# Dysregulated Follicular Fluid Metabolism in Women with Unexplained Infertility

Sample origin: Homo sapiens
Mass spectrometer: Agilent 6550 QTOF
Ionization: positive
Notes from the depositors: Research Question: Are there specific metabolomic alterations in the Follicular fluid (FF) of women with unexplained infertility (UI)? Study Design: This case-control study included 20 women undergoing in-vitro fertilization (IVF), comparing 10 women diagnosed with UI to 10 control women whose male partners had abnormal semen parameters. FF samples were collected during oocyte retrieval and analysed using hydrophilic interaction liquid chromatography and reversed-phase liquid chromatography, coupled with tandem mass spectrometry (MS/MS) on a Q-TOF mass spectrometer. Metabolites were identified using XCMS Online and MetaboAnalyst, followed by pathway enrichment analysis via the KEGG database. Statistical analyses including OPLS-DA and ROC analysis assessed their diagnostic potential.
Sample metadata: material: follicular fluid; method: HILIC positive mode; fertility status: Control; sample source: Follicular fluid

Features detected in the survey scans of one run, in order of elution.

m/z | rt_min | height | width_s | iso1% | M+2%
332.9543 | 13.56 | 2.0e3 | 82 | - | -
335.1097 | 13.56 | 1.9e3 | 28 | - | -
522.2579 | 13.56 | 1.4e3 | 91 | - | -
261.0880 | 13.56 | 1.0e3 | 54 | - | -
516.9458 | 13.56 | 1.0e3 | 33 | - | -
261.1397 | 13.65 | 3.8e3 | 41 | - | -
143.1163 | 13.65 | 3.7e3 | 374 | - | -
234.9791 | 13.65 | 2.5e3 | 68 | - | -
463.1002 | 13.65 | 2.2e3 | 65 | - | -
144.1007 | 13.65 | 1.4e3 | 82 | - | -
230.1087 | 13.65 | 1.4e3 | 20 | - | -
225.1310 | 13.65 | 1.2e3 | 77 | - | -
201.0856 | 13.70 | 8.5e3 | 25 | - | -
347.0908 | 13.70 | 8.5e3 | 25 | - | -
114.0540 | 13.70 | 4.8e3 | 25 | - | -
173.0890 | 13.70 | 3.7e3 | 57 | - | -
202.0851 | 13.70 | 2.1e3 | 24 | - | -
339.1622 | 13.70 | 2.0e3 | 43 | - | -
142.0482 | 13.70 | 2.0e3 | 21 | - | -
369.0731 | 13.70 | 1.8e3 | 17 | - | -
200.0907 | 13.70 | 1.7e3 | 73 | - | -
381.0784 | 13.70 | 1.6e3 | 218 | - | -
303.1342 | 13.70 | 1.6e3 | 326 | - | -
201.1204 | 13.70 | 1.3e3 | 200 | - | -
109.0749 | 13.70 | 1.1e3 | 54 | - | -
270.9553 | 13.78 | 2.3e3 | 82 | - | -
325.1410 | 13.78 | 2.0e3 | 323 | - | -
292.0826 | 13.78 | 1.3e3 | 41 | - | -
173.1268 | 13.78 | 1.3e3 | 166 | - | -
509.2717 | 13.78 | 1.2e3 | 54 | - | -
122.0796 | 13.78 | 1.1e3 | 43 | - | -
267.1712 | 13.78 | 1.1e3 | 27 | - | -
376.2242 | 13.78 | 1.0e3 | 30 | - | -
418.0749 | 13.83 | 2.6e3 | 191 | - | -
279.0982 | 13.83 | 2.0e3 | 27 | - | -
598.2019 | 13.83 | 1.6e3 | 16 | - | -
279.0653 | 13.83 | 1.3e3 | 28 | - | -
378.1653 | 13.83 | 1.2e3 | 74 | - | -
211.1464 | 13.83 | 1.1e3 | 25 | - | -
458.3423 | 13.83 | 1.1e3 | 32 | - | -
187.1054 | 13.92 | 4.5e3 | 32 | - | -
142.9462 | 13.92 | 2.3e3 | 248 | - | -
166.0852 | 13.92 | 2.0e3 | 198 | - | -
252.1025 | 13.92 | 1.6e3 | 32 | - | -
160.1096 | 13.92 | 1.6e3 | 312 | - | -
389.1823 | 13.92 | 1.1e3 | 45 | - | -
148.1104 | 13.97 | 2.3e3 | 243 | - | -
229.0977 | 13.97 | 1.1e3 | 79 | - | -
124.0377 | 14.05 | 2.9e3 | 401 | - | -
422.2095 | 14.05 | 2.9e3 | 405 | - | -
130.0850 | 14.10 | 4.9e3 | 32 | - | -
150.0282 | 14.10 | 1.5e3 | 35 | - | -
261.0564 | 14.10 | 1.3e3 | 161 | - | -
155.0793 | 14.10 | 1.2e3 | 211 | - | -
108.0792 | 14.10 | 1.1e3 | 32 | - | -
162.0736 | 14.18 | 5.8e3 | 29 | - | -
144.0633 | 14.18 | 4.0e3 | 24 | - | -
115.0852 | 14.18 | 2.0e3 | 335 | - | -
419.0810 | 14.18 | 1.6e3 | 115 | - | -
190.0304 | 14.18 | 1.3e3 | 32 | - | -
206.0647 | 14.18 | 1.2e3 | 35 | - | -
131.1161 | 14.23 | 6.4e3 | 356 | - | -
126.0536 | 14.23 | 3.7e3 | 85 | - | -
333.1793 | 14.23 | 2.1e3 | 220 | - | -
124.1102 | 14.23 | 1.8e3 | 218 | - | -
246.1173 | 14.23 | 1.5e3 | 17 | - | -
446.2395 | 14.23 | 1.2e3 | 32 | - | -
308.9817 | 14.23 | 1.1e3 | 19 | - | -
324.1572 | 14.31 | 3.1e3 | 313 | - | -
219.0425 | 14.31 | 2.0e3 | 52 | - | -
211.1473 | 14.31 | 1.4e3 | 24 | - | -
246.2400 | 14.31 | 1.2e3 | 110 | - | -
274.0898 | 14.37 | 3.2e3 | 22 | - | -
293.1074 | 14.37 | 2.4e3 | 36 | - | -
268.1573 | 14.37 | 1.7e3 | 83 | - | -
107.0485 | 14.37 | 1.4e3 | 78 | - | -
258.1061 | 14.37 | 1.3e3 | 16 | - | -
367.1367 | 14.46 | 2.3e3 | 246 | - | -
476.2488 | 14.51 | 5.5e3 | 381 | - | -
286.1290 | 14.51 | 5.4e3 | 368 | - | -
238.0623 | 14.51 | 3.2e3 | 275 | - | -
157.1390 | 14.51 | 2.5e3 | 326 | - | -
310.1542 | 14.51 | 2.3e3 | 55 | - | -
101.1057 | 14.51 | 2.0e3 | 177 | - | -
447.2235 | 14.51 | 1.6e3 | 165 | - | -
127.0715 | 14.51 | 1.6e3 | 57 | - | -
347.1216 | 14.59 | 6.3e3 | 233 | 27 | -
320.0791 | 14.59 | 5.5e3 | 28 | 32 | -
342.0615 | 14.59 | 3.6e3 | 23 | - | -
409.2416 | 14.59 | 3.2e3 | 302 | - | -
508.2764 | 14.59 | 2.9e3 | 363 | - | -
259.0909 | 14.59 | 2.7e3 | 20 | - | -
402.1632 | 14.59 | 2.7e3 | 115 | - | -
462.2677 | 14.59 | 2.3e3 | 294 | - | -
391.2304 | 14.59 | 2.0e3 | 80 | - | -
194.0819 | 14.59 | 1.8e3 | 173 | - | -
563.2807 | 14.59 | 1.8e3 | 243 | - | -
420.1934 | 14.59 | 1.5e3 | 160 | - | -
408.2566 | 14.59 | 1.3e3 | 68 | - | -
393.2120 | 14.64 | 6.7e3 | 294 | - | -
422.2385 | 14.64 | 6.6e3 | 63 | - | -
462.2330 | 14.64 | 5.0e3 | 330 | - | -
464.2489 | 14.64 | 4.6e3 | 307 | - | -
369.1834 | 14.64 | 4.5e3 | 378 | - | -
438.2689 | 14.64 | 4.5e3 | 80 | 37 | -
496.2415 | 14.64 | 4.0e3 | 274 | - | -
407.2260 | 14.64 | 4.0e3 | 355 | - | -
507.2901 | 14.64 | 3.7e3 | 93 | - | -
594.3231 | 14.64 | 3.7e3 | 51 | - | -
382.1977 | 14.64 | 3.2e3 | 209 | - | -
535.2859 | 14.64 | 3.2e3 | 225 | - | -
406.1519 | 14.64 | 3.1e3 | 209 | - | -
305.1420 | 14.64 | 3.0e3 | 15 | - | -
610.3150 | 14.64 | 2.8e3 | 103 | - | -
478.2633 | 14.64 | 2.6e3 | 315 | - | -
331.1275 | 14.64 | 2.5e3 | 107 | - | -
564.3119 | 14.64 | 2.5e3 | 52 | - | -
609.3618 | 14.64 | 2.4e3 | 44 | - | -
538.3295 | 14.64 | 2.3e3 | 40 | - | -
465.2388 | 14.64 | 2.1e3 | 129 | - | -
292.0793 | 14.64 | 1.8e3 | 40 | - | -
348.0670 | 14.64 | 1.8e3 | 51 | - | -
623.3809 | 14.64 | 1.7e3 | 31 | - | -
624.3336 | 14.64 | 1.7e3 | 188 | - | -
101.0709 | 14.64 | 1.6e3 | 32 | - | -
402.1270 | 14.64 | 1.6e3 | 39 | - | -
521.3047 | 14.64 | 1.6e3 | 168 | - | -
592.3411 | 14.64 | 1.6e3 | 42 | - | -
502.2245 | 14.64 | 1.6e3 | 48 | - | -
420.2585 | 14.64 | 1.5e3 | 75 | - | -
380.2520 | 14.64 | 1.5e3 | 293 | - | -
649.3634 | 14.64 | 1.4e3 | 34 | - | -
376.2224 | 14.64 | 1.4e3 | 40 | - | -
579.3166 | 14.64 | 1.4e3 | 112 | - | -
329.1711 | 14.64 | 1.3e3 | 20 | - | -
420.2255 | 14.64 | 1.3e3 | 80 | - | -
469.2780 | 14.64 | 1.3e3 | 32 | - | -
523.2860 | 14.70 | 7.6e3 | 47 | 29 | -
175.1164 | 14.70 | 7.5e3 | 42 | - | -
404.1420 | 14.70 | 7.2e3 | 71 | 24 | -
454.1179 | 14.70 | 6.9e3 | 142 | - | -
340.1869 | 14.70 | 6.9e3 | 332 | - | -
480.2437 | 14.70 | 6.7e3 | 261 | 33 | -
424.2524 | 14.70 | 6.3e3 | 63 | - | -
537.3012 | 14.70 | 6.2e3 | 96 | 37 | -
554.3267 | 14.70 | 6.0e3 | 32 | 33 | -
309.0945 | 14.70 | 5.9e3 | 221 | - | -
437.2017 | 14.70 | 5.4e3 | 368 | 32 | -
582.3232 | 14.70 | 5.4e3 | 35 | 36 | -
363.2022 | 14.70 | 5.2e3 | 209 | - | -
366.2014 | 14.70 | 5.0e3 | 384 | - | -
192.0222 | 14.70 | 4.8e3 | 23 | - | -
381.2118 | 14.70 | 4.7e3 | 184 | - | -
497.3057 | 14.70 | 4.7e3 | 50 | 32 | -
580.3418 | 14.70 | 4.5e3 | 52 | 37 | -
450.2348 | 14.70 | 4.4e3 | 314 | - | -
493.2745 | 14.70 | 4.3e3 | 63 | - | -
492.2440 | 14.70 | 4.2e3 | 364 | - | -
325.1900 | 14.70 | 3.9e3 | 71 | - | -
214.0035 | 14.70 | 3.9e3 | 36 | - | -
426.2692 | 14.70 | 3.5e3 | 63 | 36 | -
596.3373 | 14.70 | 3.5e3 | 48 | - | -
608.3381 | 14.70 | 3.4e3 | 55 | - | -
432.1480 | 14.70 | 3.1e3 | 285 | - | -
510.2559 | 14.70 | 2.9e3 | 344 | - | -
256.1193 | 14.70 | 2.8e3 | 385 | - | -
578.3269 | 14.70 | 2.8e3 | 52 | - | -
412.2232 | 14.70 | 2.7e3 | 185 | - | -
526.3305 | 14.70 | 2.7e3 | 39 | - | -
256.1340 | 14.70 | 2.7e3 | 160 | - | -
505.2752 | 14.70 | 2.7e3 | 88 | - | -
536.3151 | 14.70 | 2.7e3 | 44 | - | -
349.0798 | 14.70 | 2.6e3 | 56 | - | -
471.0876 | 14.70 | 2.6e3 | 32 | - | -
185.1359 | 14.70 | 2.5e3 | 168 | - | -
521.2713 | 14.70 | 2.5e3 | 225 | - | -
597.3639 | 14.70 | 2.4e3 | 32 | - | -
639.3794 | 14.70 | 2.4e3 | 29 | - | -
395.1955 | 14.70 | 2.4e3 | 213 | - | -
550.3277 | 14.70 | 2.3e3 | 47 | - | -
653.3636 | 14.70 | 2.2e3 | 44 | - | -
509.2721 | 14.70 | 2.2e3 | 51 | - | -
431.1900 | 14.70 | 2.1e3 | 312 | - | -
481.2756 | 14.70 | 2.1e3 | 152 | - | -
334.1388 | 14.70 | 2.1e3 | 371 | - | -
467.2935 | 14.70 | 1.9e3 | 19 | - | -
475.1809 | 14.70 | 1.8e3 | 99 | - | -
506.2632 | 14.70 | 1.8e3 | 306 | - | -
450.2680 | 14.70 | 1.7e3 | 125 | - | -
636.3352 | 14.70 | 1.7e3 | 177 | - | -
667.3756 | 14.70 | 1.6e3 | 20 | - | -
590.3264 | 14.70 | 1.5e3 | 120 | - | -
548.3145 | 14.70 | 1.5e3 | 40 | - | -
508.2393 | 14.70 | 1.5e3 | 201 | - | -
306.1447 | 14.70 | 1.4e3 | 48 | - | -
278.0433 | 14.70 | 1.4e3 | 23 | - | -
622.3542 | 14.70 | 1.4e3 | 19 | - | -
269.1539 | 14.70 | 1.4e3 | 92 | - | -
520.2872 | 14.70 | 1.3e3 | 52 | - | -
378.2105 | 14.70 | 1.3e3 | 23 | - | -
